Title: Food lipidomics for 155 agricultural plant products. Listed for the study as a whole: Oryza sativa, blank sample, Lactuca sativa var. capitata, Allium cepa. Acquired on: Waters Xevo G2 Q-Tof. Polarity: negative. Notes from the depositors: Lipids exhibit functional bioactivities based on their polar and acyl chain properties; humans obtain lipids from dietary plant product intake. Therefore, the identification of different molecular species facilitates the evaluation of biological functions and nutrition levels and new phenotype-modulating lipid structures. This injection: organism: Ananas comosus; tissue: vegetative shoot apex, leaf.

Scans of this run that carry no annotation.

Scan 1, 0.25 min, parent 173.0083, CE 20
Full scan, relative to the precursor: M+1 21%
111.0530|40
118.0384|31
124.9801|100

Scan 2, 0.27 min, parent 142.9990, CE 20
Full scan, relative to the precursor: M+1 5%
117.0274|100

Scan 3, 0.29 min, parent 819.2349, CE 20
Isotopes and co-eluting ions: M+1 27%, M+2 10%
101.0250|3
118.0454|3
160.0109|8
161.0265|5
175.0394|100
176.0416|9
176.0532|6
187.0494|29
193.0493|8
257.1258|6
260.0554|3
266.0710|4
295.0836|3
301.0667|10
341.0779|6
394.1198|4
424.1178|3
483.1323|7
518.1862|4
541.1544|9
559.1550|6
590.2225|5
601.1814|6
761.2025|5
777.2465|4
788.3068|3
803.1873|3
819.2319|30

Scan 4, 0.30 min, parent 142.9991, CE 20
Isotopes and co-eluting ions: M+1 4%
140.9888|100

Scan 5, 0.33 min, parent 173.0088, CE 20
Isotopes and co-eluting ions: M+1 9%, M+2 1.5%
133.0246|100

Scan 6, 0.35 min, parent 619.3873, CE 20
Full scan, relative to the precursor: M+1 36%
101.0247|6
131.0369|5
153.1292|1
327.6667|1
338.1504|2
389.2104|2
396.2903|1
416.3718|2
486.3704|1
487.3387|1
574.8854|8
575.3908|1
619.3951|100

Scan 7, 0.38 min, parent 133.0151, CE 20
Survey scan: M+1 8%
102.4011|100

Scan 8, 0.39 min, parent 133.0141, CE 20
116.3656|100

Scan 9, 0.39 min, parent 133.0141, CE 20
133.0072|100

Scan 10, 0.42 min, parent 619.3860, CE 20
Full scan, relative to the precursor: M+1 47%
100.0015|3
101.0245|4
131.0322|7
235.1692|2
415.3474|1
488.3746|4
539.8588|1
542.3018|3
619.3792|100

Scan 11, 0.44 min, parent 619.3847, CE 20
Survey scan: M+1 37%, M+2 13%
101.0222|9
131.0301|3
426.8140|4
441.3348|1
487.3411|1
504.9848|3
513.3593|3
557.3813|2
619.3761|100

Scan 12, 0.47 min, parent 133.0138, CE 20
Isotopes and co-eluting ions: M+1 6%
118.7170|100

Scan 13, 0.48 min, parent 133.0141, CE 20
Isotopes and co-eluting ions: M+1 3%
104.8901|100
115.0043|86

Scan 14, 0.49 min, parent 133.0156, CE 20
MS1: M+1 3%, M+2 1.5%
100.5076|100

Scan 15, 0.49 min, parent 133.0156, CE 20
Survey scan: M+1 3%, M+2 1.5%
120.0208|100

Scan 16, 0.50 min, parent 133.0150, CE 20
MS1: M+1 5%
128.7610|100
129.8444|67

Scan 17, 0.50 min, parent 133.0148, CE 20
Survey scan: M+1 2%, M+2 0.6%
127.5458|100

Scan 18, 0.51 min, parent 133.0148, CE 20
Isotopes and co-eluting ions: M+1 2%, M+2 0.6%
100.5154|100

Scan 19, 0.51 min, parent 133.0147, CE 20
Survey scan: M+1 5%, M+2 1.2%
105.7153|100
105.7767|81
115.0033|33
130.5101|37
133.0129|72

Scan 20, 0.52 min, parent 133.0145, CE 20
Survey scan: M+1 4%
110.4737|100
121.1878|81

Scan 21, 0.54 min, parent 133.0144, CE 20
104.6211|88
125.8408|100

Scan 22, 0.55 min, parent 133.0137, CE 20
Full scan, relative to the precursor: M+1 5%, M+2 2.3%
115.3029|100

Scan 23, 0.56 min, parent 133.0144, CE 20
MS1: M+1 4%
103.0424|32
115.0047|100

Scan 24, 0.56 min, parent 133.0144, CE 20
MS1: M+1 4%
105.6550|100

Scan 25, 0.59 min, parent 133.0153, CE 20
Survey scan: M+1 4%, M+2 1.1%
106.2541|100
106.5867|70

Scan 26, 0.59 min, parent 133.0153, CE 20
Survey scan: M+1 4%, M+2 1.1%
114.9952|100

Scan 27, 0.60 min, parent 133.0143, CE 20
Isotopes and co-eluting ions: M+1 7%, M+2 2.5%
115.0022|100
118.0655|100
120.2937|83

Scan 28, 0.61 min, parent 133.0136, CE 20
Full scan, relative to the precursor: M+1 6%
119.2424|100

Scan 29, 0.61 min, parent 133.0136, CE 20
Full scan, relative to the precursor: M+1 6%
100.8933|100

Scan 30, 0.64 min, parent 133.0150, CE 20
133.0130|100

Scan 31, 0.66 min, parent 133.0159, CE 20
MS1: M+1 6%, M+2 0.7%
111.9853|100

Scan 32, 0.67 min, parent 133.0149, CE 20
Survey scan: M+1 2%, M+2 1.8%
104.9778|100
108.7656|75

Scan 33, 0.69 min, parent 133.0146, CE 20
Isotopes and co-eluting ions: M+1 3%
115.0061|100

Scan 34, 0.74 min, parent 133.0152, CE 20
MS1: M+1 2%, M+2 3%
114.8502|100

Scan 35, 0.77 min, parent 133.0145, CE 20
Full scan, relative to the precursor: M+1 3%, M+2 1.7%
101.1554|100

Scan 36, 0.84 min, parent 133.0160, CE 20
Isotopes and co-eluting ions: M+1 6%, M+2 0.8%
125.4695|100

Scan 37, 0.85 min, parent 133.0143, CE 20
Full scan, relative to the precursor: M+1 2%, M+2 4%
109.6707|100

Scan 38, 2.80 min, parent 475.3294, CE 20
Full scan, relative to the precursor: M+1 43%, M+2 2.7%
110.9094|34
300.0709|100

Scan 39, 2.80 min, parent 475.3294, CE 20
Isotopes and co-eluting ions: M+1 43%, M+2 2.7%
161.5876|100
226.9490|79

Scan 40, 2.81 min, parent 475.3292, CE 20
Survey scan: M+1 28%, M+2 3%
167.9813|100
196.0429|33
233.8675|20
358.2391|20

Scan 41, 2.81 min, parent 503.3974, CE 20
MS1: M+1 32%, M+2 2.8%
100.8109|63
193.9376|100
244.9087|59
352.9014|51

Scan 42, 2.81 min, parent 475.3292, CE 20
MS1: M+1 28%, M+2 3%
152.4620|61
408.3026|100

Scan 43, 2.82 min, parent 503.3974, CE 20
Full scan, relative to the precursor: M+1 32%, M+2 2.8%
190.1020|72
349.7579|100

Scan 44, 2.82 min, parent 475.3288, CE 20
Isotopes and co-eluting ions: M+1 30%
281.7880|100
340.3710|67
400.7854|46
458.0103|30

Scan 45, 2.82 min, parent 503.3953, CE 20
108.2023|50
209.9971|50
373.1550|100

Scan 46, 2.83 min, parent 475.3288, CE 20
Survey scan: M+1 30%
180.9367|100
316.7726|91
429.9042|79

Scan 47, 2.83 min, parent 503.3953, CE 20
178.8533|100
219.8594|46
460.2595|41

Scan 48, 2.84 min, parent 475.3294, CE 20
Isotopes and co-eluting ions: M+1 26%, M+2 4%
253.0865|47
283.2579|98
316.2744|100

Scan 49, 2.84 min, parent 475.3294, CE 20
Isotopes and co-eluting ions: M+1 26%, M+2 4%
211.4995|100

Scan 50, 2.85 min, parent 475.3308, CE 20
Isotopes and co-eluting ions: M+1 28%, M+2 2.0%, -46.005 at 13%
105.8361|32
108.9002|50
148.8629|100
434.9220|32

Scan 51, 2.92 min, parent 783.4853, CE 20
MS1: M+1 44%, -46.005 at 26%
101.0211|3
101.0309|3
129.0261|3
179.0640|3
201.1247|8
227.1530|2
426.0048|3
473.3905|5
552.1097|4
737.4813|100
738.1010|2
738.4933|47
739.4900|4
